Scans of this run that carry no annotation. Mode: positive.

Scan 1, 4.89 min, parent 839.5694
mz,intensity
835.613,2
836.623,1
837.634,1
839.569,100

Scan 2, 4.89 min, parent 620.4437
mz,intensity
393.972,2
475.995,2
477.989,3
540.006,5
558.022,2
620.443,100

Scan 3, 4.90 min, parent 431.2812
mz,intensity
89.054,2
133.082,4
155.100,2
176.119,1
177.110,2
183.207,1
190.117,1
199.130,1
231.173,1
340.207,1
428.263,1
428.771,3
429.324,10
431.280,100

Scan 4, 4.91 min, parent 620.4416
mz,intensity
287.946,2
331.953,3
393.973,2
455.986,2
475.993,2
477.988,3
540.006,8
558.017,3
620.442,100

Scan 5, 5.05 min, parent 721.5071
mz,intensity
163.108,3
327.089,3
344.216,3
353.320,3
356.286,4
365.141,3
432.824,3
482.809,3
520.328,3
663.501,5
673.348,4
718.404,3
719.497,6
721.507,100

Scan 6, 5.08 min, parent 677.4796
mz,intensity
121.094,3
256.215,3
269.077,3
337.105,18
354.274,3
365.136,15
366.148,4
470.551,3
523.345,3
619.375,2
619.430,4
674.390,4
675.456,4
677.480,100

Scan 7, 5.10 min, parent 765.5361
mz,intensity
196.049,3
369.015,2
410.076,2
419.342,2
451.262,10
451.316,2
590.431,2
606.598,3
633.411,2
639.438,2
654.036,2
762.443,3
763.234,2
765.533,100

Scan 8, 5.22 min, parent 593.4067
mz,intensity
379.345,5
393.354,10
411.303,5
411.364,100
412.365,33
413.370,6
429.374,7
590.433,45
591.394,8
593.404,33

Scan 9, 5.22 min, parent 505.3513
mz,intensity
82.941,7
89.054,7
101.053,10
173.086,6
261.115,6
298.063,6
413.258,9
414.805,7
432.251,8
447.362,10
502.314,9
502.378,65
503.380,13
505.354,100

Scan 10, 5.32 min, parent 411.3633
mz,intensity
121.106,18
161.129,16
163.023,16
175.144,18
198.174,13
201.161,12
207.180,18
235.239,16
243.212,19
269.169,13
301.258,19
393.311,12
395.360,13
411.366,100

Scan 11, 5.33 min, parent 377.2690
mz,intensity
105.021,5
107.082,6
125.006,7
149.061,6
175.150,8
190.901,5
210.133,5
211.130,9
269.100,5
295.263,6
317.254,6
333.849,5
375.246,11
377.269,100

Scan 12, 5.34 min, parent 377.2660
mz,intensity
95.044,6
125.021,11
149.059,8
195.067,5
195.124,5
301.258,3
315.169,5
338.923,4
343.255,4
359.274,4
375.255,8
375.290,8
377.265,100

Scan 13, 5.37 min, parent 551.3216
mz,intensity
175.081,6
211.038,5
251.159,5
261.102,6
271.106,5
275.135,7
298.360,5
458.740,5
505.833,6
512.991,5
548.382,6
549.295,5
549.620,5
551.320,100

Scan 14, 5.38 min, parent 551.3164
mz,intensity
115.959,3
137.105,3
151.995,4
321.206,3
335.181,4
365.138,6
392.138,4
450.248,4
477.255,5
485.277,4
548.404,4
549.271,9
549.315,5
551.317,100

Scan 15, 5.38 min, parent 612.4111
mz,intensity
87.039,8
215.152,9
237.110,7
265.119,9
268.224,7
367.330,8
387.295,9
393.355,14
434.857,7
496.049,8
534.329,8
609.342,20
609.407,10
612.406,100

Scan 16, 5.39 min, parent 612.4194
mz,intensity
117.084,7
234.014,5
240.193,6
294.199,5
327.231,6
393.355,7
409.361,5
413.371,9
421.288,4
534.360,5
539.396,4
609.316,6
610.349,5
612.415,100

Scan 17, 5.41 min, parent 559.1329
mz,intensity
87.039,3
108.084,2
115.070,2
200.127,2
223.063,6
224.063,4
357.064,3
373.101,8
374.099,3
517.272,2
527.561,2
556.673,3
557.409,2
559.131,100

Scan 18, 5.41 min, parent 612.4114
mz,intensity
107.075,5
157.092,5
302.208,4
501.249,3
513.607,3
519.791,4
522.365,4
601.925,5
602.043,4
609.316,4
609.355,6
609.430,6
609.922,4
612.415,100

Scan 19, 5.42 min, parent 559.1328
mz,intensity
87.039,4
144.075,3
225.046,4
251.126,3
269.007,4
355.077,3
357.066,8
371.114,3
373.101,11
393.078,3
556.443,3
557.339,4
557.430,3
559.133,100

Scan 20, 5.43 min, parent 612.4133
mz,intensity
143.010,6
215.137,6
263.121,6
272.883,6
337.116,14
338.112,6
499.331,6
570.447,6
595.514,6
609.410,7
609.568,6
610.426,11
610.479,5
612.412,100

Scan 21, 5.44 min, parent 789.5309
mz,intensity
98.061,5
178.122,6
206.155,8
233.080,6
253.111,5
276.155,6
383.135,5
403.281,7
404.284,5
771.363,5
785.539,11
786.543,11
787.581,7
789.532,100

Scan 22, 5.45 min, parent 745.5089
mz,intensity
80.943,8
179.119,7
219.029,7
277.213,6
281.062,6
337.108,6
355.961,7
501.796,7
558.027,7
720.232,6
741.698,8
742.782,8
743.524,13
745.505,100

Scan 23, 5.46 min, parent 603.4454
mz,intensity
115.072,9
117.084,11
133.082,5
215.130,7
227.160,6
251.151,5
273.180,7
291.194,5
365.100,5
480.126,6
485.361,8
560.156,5
587.387,6
603.449,100

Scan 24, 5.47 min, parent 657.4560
mz,intensity
177.117,4
264.175,3
305.254,3
306.207,4
368.286,4
380.249,4
381.214,3
427.296,4
439.296,3
440.289,3
481.828,4
655.441,4
655.697,4
657.456,100

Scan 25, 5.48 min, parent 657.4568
mz,intensity
126.063,4
307.255,2
338.107,3
447.309,3
492.349,3
494.339,3
576.066,3
603.391,3
637.376,3
639.014,3
651.203,3
653.881,3
655.404,3
657.455,100

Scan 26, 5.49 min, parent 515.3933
mz,intensity
172.046,4
235.965,4
265.272,4
269.011,4
324.185,4
363.165,5
395.265,5
458.336,4
475.315,7
477.338,4
512.332,6
513.321,5
513.357,12
515.389,100

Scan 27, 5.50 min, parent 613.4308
mz,intensity
97.098,5
262.836,6
286.833,4
453.345,6
462.385,5
473.365,5
507.149,4
513.962,5
537.310,6
596.488,5
610.452,5
611.396,6
611.594,5
613.431,100

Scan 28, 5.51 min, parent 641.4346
mz,intensity
172.889,5
283.269,7
296.204,5
311.275,5
339.108,7
426.711,6
467.813,6
476.317,7
575.012,6
589.426,6
621.228,7
638.536,6
639.458,19
641.438,100

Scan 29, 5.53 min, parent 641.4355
mz,intensity
157.117,3
175.136,3
215.142,4
283.264,4
297.280,3
387.236,3
403.287,3
467.330,3
617.336,3
638.388,3
639.449,3
639.494,4
639.869,4
641.436,100

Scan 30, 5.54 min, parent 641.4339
mz,intensity
80.944,4
109.063,4
117.084,7
152.940,4
175.135,5
324.098,4
348.142,4
363.898,6
391.312,6
392.304,5
412.076,4
505.314,7
638.612,8
641.432,100

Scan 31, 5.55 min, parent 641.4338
mz,intensity
165.921,3
169.047,3
177.110,3
244.162,5
273.182,4
277.117,3
283.264,3
315.165,3
317.903,3
331.222,3
338.116,3
374.779,4
639.445,9
641.438,100

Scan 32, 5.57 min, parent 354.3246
mz,intensity
75.018,12
76.999,19
87.022,9
95.013,16
165.096,8
199.022,9
238.022,9
277.246,10
279.234,13
308.910,12
313.291,22
313.345,12
331.301,100
350.318,11

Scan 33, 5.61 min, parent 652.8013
mz,intensity
117.088,6
166.123,12
175.135,13
222.102,5
233.179,5
273.180,5
278.989,5
287.013,5
291.225,5
337.105,100
338.110,21
447.284,8
485.839,5
550.025,5

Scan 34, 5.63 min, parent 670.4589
mz,intensity
199.124,8
233.183,8
244.160,8
324.991,7
410.220,6
543.236,7
667.446,62
667.784,34
667.839,7
668.117,24
668.459,10
668.509,22
668.938,8
670.451,100

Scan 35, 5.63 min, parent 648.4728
mz,intensity
108.082,6
117.087,23
137.102,5
157.122,6
166.126,18
175.109,6
175.133,16
195.147,9
233.174,15
235.165,6
291.218,19
337.106,100
338.108,17
628.866,5

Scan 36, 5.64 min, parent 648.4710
mz,intensity
99.074,7
101.092,9
108.083,17
115.073,11
117.087,16
137.108,12
175.133,21
195.146,10
233.176,29
291.216,9
337.104,100
338.121,7
367.265,7
549.768,6

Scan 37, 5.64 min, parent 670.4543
mz,intensity
151.000,4
157.111,4
274.188,4
307.119,4
328.743,4
610.922,5
667.453,21
667.573,4
667.788,28
668.122,20
668.408,4
668.458,11
668.788,5
670.458,100

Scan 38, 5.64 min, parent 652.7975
mz,intensity
87.041,5
115.070,7
129.087,5
175.130,11
188.102,6
195.149,10
196.134,6
229.145,5
233.172,6
337.105,100
337.912,5
338.107,18
389.261,6
405.312,5

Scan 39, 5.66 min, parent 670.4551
mz,intensity
186.127,5
215.145,7
311.259,4
512.440,4
621.424,4
667.457,18
667.514,5
667.791,11
667.980,5
668.058,4
668.126,14
668.454,7
668.521,8
670.456,100

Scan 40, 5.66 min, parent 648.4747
mz,intensity
99.079,18
108.081,27
115.071,14
117.088,16
157.117,15
166.124,23
175.133,29
204.154,12
233.177,29
262.192,15
337.106,100
338.114,13
620.402,13
645.490,13

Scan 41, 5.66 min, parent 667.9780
mz,intensity
95.079,33
137.105,32
215.145,52
244.165,61
283.266,33
284.276,33
427.191,41
643.604,32
656.523,30
664.615,34
665.434,57
665.489,100
665.617,34
666.441,82

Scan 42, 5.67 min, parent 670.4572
mz,intensity
166.088,3
217.151,3
273.187,4
441.284,4
505.278,4
505.334,3
541.795,4
622.105,4
667.451,11
667.507,6
667.792,30
668.126,11
668.472,8
670.456,100

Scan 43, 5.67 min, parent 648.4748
mz,intensity
79.058,10
87.038,18
99.078,12
101.089,9
108.082,56
115.070,26
117.089,55
137.104,26
166.130,23
175.131,49
204.150,15
233.173,47
337.106,100
338.102,10

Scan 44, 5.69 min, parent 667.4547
mz,intensity
115.082,19
137.106,19
233.174,27
244.182,17
320.234,17
323.088,22
329.007,17
401.951,17
553.420,20
664.458,17
664.483,22
665.445,100
665.499,31
667.451,83

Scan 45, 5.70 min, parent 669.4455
mz,intensity
99.075,15
195.149,11
304.856,12
337.107,11
390.313,10
400.258,10
643.580,16
665.430,11
666.456,11
666.641,10
667.460,71
667.519,10
667.802,42
669.440,100

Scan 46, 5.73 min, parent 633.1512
mz,intensity
223.064,3
225.061,4
355.067,3
357.065,3
371.099,6
372.104,5
373.098,6
374.100,3
432.091,3
446.118,3
630.396,3
630.886,6
631.387,3
633.149,100

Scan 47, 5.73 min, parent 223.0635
mz,intensity
98.067,57
121.100,57
156.972,57
177.956,100
178.025,41
178.130,59
182.955,67
182.979,63
183.986,55
184.890,59
198.968,49
199.930,43
207.043,49
208.043,43

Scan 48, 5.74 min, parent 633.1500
mz,intensity
225.058,5
355.057,4
357.068,7
358.072,4
361.031,3
371.102,8
372.100,8
373.097,11
374.102,5
375.095,3
447.126,5
630.385,11
630.889,11
633.150,100

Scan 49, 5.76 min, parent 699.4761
mz,intensity
133.088,3
175.135,6
222.137,3
331.197,3
360.253,3
437.268,3
505.355,4
659.196,5
695.455,3
696.428,4
696.998,4
697.433,4
697.609,4
699.476,100

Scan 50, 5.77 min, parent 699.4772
mz,intensity
99.078,3
215.146,3
245.164,4
297.095,3
610.223,2
652.814,3
660.434,2
677.550,2
682.590,2
696.221,2
696.413,3
696.932,3
697.501,3
699.478,100

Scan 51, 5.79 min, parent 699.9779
mz,intensity
215.193,3
279.154,4
322.211,3
331.208,3
337.102,5
367.334,3
370.236,3
662.997,3
693.429,3
694.930,4
696.999,11
697.480,4
698.454,24
699.977,100

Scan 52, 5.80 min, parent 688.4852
mz,intensity
101.091,47
117.089,55
175.129,33
186.124,100
215.143,89
233.173,26
235.155,33
244.166,54
273.187,32
331.223,28
389.250,44
447.294,30
621.422,28
679.463,52

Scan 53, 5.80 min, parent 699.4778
mz,intensity
186.124,6
221.130,3
233.166,4
434.063,3
476.335,3
577.383,3
589.020,3
639.463,3
679.451,3
688.423,3
696.422,3
697.031,3
697.435,3
699.476,100

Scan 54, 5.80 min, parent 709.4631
mz,intensity
117.088,8
137.103,6
176.882,6
193.070,7
271.116,6
291.226,7
335.928,8
365.135,15
446.315,6
507.284,8
524.919,8
707.404,12
707.486,13
709.464,100

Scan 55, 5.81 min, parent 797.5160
mz,intensity
175.130,7
212.096,4
271.038,4
367.123,8
411.145,6
427.307,8
445.303,8
476.075,4
489.356,4
503.176,4
507.246,7
631.491,5
795.498,7
797.514,100

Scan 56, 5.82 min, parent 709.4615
mz,intensity
108.082,5
137.113,6
166.129,8
323.085,7
365.136,25
401.289,8
445.314,12
706.472,5
707.393,5
707.438,10
707.495,10
707.615,5
707.935,5
709.463,100

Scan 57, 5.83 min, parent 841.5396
mz,intensity
116.069,5
170.989,4
193.080,4
256.234,5
329.096,4
427.311,6
489.335,9
499.428,4
533.365,8
698.207,6
734.815,4
778.028,4
838.551,4
841.544,100

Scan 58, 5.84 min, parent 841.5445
mz,intensity
135.114,5
199.094,3
411.142,3
489.339,4
533.367,10
610.946,5
684.510,3
766.520,3
777.671,3
820.552,3
823.574,4
837.583,3
839.489,5
841.542,100

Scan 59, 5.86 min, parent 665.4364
mz,intensity
99.076,10
117.089,17
175.133,25
225.039,7
260.045,7
323.088,13
401.283,12
439.193,7
523.440,7
551.318,9
643.568,13
662.941,7
663.459,23
665.439,100

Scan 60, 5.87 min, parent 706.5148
mz,intensity
108.081,97
117.088,54
137.107,35
233.174,57
253.143,30
262.194,29
291.216,31
337.102,33
365.134,100
401.288,80
445.320,40
657.365,32
703.487,31
703.537,43

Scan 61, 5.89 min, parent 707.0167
mz,intensity
99.082,46
115.070,48
133.083,39
137.101,55
175.129,100
204.171,48
233.178,86
233.213,45
262.205,47
337.101,85
365.141,38
687.481,45
703.523,41
704.537,42

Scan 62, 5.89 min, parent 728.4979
mz,intensity
99.064,4
117.093,5
177.117,5
233.179,5
274.197,5
280.180,6
293.185,5
337.107,39
403.276,6
413.262,6
447.308,5
725.328,5
725.563,5
728.500,100

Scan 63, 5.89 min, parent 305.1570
mz,intensity
158.011,7
180.103,12
190.977,10
191.893,7
219.200,7
237.900,6
264.885,12
280.892,10
281.917,6
282.894,8
298.886,7
299.893,10
300.908,13
305.158,100

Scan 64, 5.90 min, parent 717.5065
mz,intensity
81.027,22
117.088,42
157.101,14
175.134,22
186.122,100
215.144,49
244.168,59
302.203,16
329.202,15
447.286,21
505.336,19
619.410,17
622.417,16
679.457,27

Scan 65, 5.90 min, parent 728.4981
mz,intensity
175.130,6
176.131,3
209.097,3
233.177,4
293.212,3
337.100,15
338.108,4
444.941,3
456.330,3
617.112,3
725.488,3
726.013,7
726.505,6
728.497,100

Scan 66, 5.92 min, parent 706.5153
mz,intensity
87.040,39
99.076,41
108.083,32
117.089,87
137.105,44
166.126,28
175.131,100
204.154,89
233.174,79
262.195,45
291.219,59
309.227,28
349.263,29
365.138,43

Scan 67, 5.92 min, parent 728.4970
mz,intensity
117.088,4
151.013,2
204.163,2
215.141,4
232.103,3
233.162,2
235.152,2
254.187,3
337.110,7
445.291,3
726.008,4
726.053,2
726.536,4
728.496,100

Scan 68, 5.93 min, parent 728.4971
mz,intensity
186.128,4
195.802,3
199.867,2
206.138,3
265.139,2
273.190,5
331.231,4
337.097,2
505.336,2
681.482,2
725.444,4
726.024,4
726.517,3
728.496,100

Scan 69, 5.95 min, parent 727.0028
mz,intensity
117.095,55
125.021,39
172.113,43
175.130,87
215.143,50
233.173,100
244.184,47
251.157,45
273.177,43
302.208,38
419.292,39
723.853,49
724.461,55
726.997,58

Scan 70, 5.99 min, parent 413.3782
mz,intensity
159.115,36
161.129,24
163.145,11
165.129,10
173.130,35
177.127,22
191.136,11
213.162,21
227.175,12
241.200,16
395.369,79
396.376,18
411.361,20
413.383,100

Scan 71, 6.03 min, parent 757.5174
mz,intensity
117.090,3
186.117,3
244.168,3
337.100,3
367.128,3
445.370,4
447.309,3
489.345,3
506.331,3
753.496,4
754.496,14
755.064,5
755.546,7
757.519,100

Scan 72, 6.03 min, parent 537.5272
mz,intensity
281.294,36
282.279,100
283.285,23
299.306,45
300.308,6
489.807,11

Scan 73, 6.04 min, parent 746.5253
mz,intensity
81.025,32
117.088,100
175.132,34
186.122,80
215.145,58
233.174,35
244.164,75
273.184,62
302.207,33
302.713,30
331.230,46
447.299,39
737.500,30
744.836,31

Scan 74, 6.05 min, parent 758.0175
mz,intensity
113.059,2
175.131,4
186.125,3
419.289,2
466.762,2
505.320,2
647.428,2
719.330,2
754.494,8
755.042,3
755.574,2
756.019,2
756.509,17
758.017,100

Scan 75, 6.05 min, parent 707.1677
mz,intensity
223.066,4
299.064,5
355.066,7
356.073,9
361.032,4
365.137,13
371.105,7
372.100,8
373.092,12
431.091,8
447.113,7
448.137,4
671.184,4
707.169,100

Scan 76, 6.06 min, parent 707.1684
mz,intensity
223.067,7
225.046,3
297.086,6
299.074,6
300.063,4
355.072,5
357.069,4
365.136,4
371.104,8
372.105,5
373.098,9
374.096,5
447.117,4
707.168,100

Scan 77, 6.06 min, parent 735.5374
mz,intensity
87.041,26
99.076,30
108.085,41
117.087,69
137.104,34
166.127,25
175.130,100
204.160,19
224.183,24
233.172,85
262.193,24
291.216,49
367.270,18
541.404,19

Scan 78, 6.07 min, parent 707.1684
mz,intensity
225.042,6
226.045,5
281.044,6
297.083,6
299.057,6
299.081,7
355.072,6
357.067,7
359.032,5
365.139,11
372.098,5
373.095,7
445.103,7
707.164,100

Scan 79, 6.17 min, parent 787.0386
mz,intensity
194.998,4
337.101,6
338.110,5
365.139,5
679.478,4
746.375,4
779.640,4
780.937,4
783.526,6
783.872,5
784.548,7
784.613,5
785.532,10
787.039,100

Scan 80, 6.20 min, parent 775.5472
mz,intensity
101.093,42
117.087,70
157.101,44
175.132,40
214.138,35
215.143,100
233.169,50
244.164,95
273.190,85
302.710,42
331.226,44
563.372,33
679.460,34
737.509,35

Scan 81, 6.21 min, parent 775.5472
mz,intensity
99.076,39
115.068,44
117.086,41
157.101,34
175.130,50
186.122,73
215.145,100
244.165,81
273.186,84
302.209,65
302.708,32
331.230,37
447.296,39
679.465,34

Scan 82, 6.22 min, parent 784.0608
mz,intensity
87.039,56
140.960,27
165.929,27
186.124,100
206.099,27
211.092,27
215.144,29
216.202,27
365.138,30
503.320,38
520.180,30
545.344,29
679.466,35
737.523,27

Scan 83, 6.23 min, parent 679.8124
mz,intensity
108.081,13
175.131,22
186.124,16
248.167,15
310.229,12
337.103,34
338.107,14
365.137,100
366.136,41
409.269,17
438.291,17
438.785,28
525.346,15
554.372,13

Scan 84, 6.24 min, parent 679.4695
mz,intensity
157.113,13
247.831,29
267.179,20
337.110,67
365.139,100
366.136,34
367.143,14
389.255,14
400.274,13
438.299,24
623.343,15
661.257,17
677.477,18
677.528,17

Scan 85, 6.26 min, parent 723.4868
mz,intensity
117.086,6
383.139,6
439.195,6
495.251,9
496.273,11
551.330,35
605.877,6
607.396,39
608.391,10
663.452,100
664.454,23
665.436,8
685.435,29
686.438,11

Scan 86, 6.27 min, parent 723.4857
mz,intensity
383.147,8
439.199,9
495.262,15
496.271,11
551.331,12
552.326,6
607.396,35
608.391,24
663.455,100
664.456,53
665.456,12
685.436,27
686.444,16
723.485,9

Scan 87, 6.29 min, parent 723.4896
mz,intensity
383.136,7
439.199,14
495.267,20
496.260,6
551.327,35
551.376,5
552.332,16
607.391,43
608.391,26
663.455,100
664.453,61
665.463,7
685.438,40
686.452,10

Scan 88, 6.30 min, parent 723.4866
mz,intensity
383.139,4
439.204,8
495.271,16
496.270,9
551.329,31
552.334,12
607.391,35
608.395,13
663.455,100
664.457,48
665.460,9
685.435,27
686.441,5

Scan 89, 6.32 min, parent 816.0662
mz,intensity
117.089,5
152.083,5
171.099,5
186.128,5
215.143,6
317.890,8
337.103,6
350.906,5
701.407,5
716.761,5
812.537,6
813.570,7
814.555,16
816.060,100

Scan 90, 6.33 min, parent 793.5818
mz,intensity
87.041,20
108.082,85
117.086,34
118.090,25
137.106,44
173.115,26
175.131,92
204.153,53
233.174,100
262.193,34
291.221,71
320.241,21
349.254,20
663.455,22

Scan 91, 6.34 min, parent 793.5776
mz,intensity
115.071,25
117.086,56
137.103,56
157.118,33
166.126,31
175.129,81
195.149,22
204.150,29
233.175,100
262.196,42
291.217,82
320.242,22
349.255,31
407.298,22

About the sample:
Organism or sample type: Homo sapiens
MS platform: maXis
Clinical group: healthy
Material: feces
Data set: DrugMetabolism
Tags: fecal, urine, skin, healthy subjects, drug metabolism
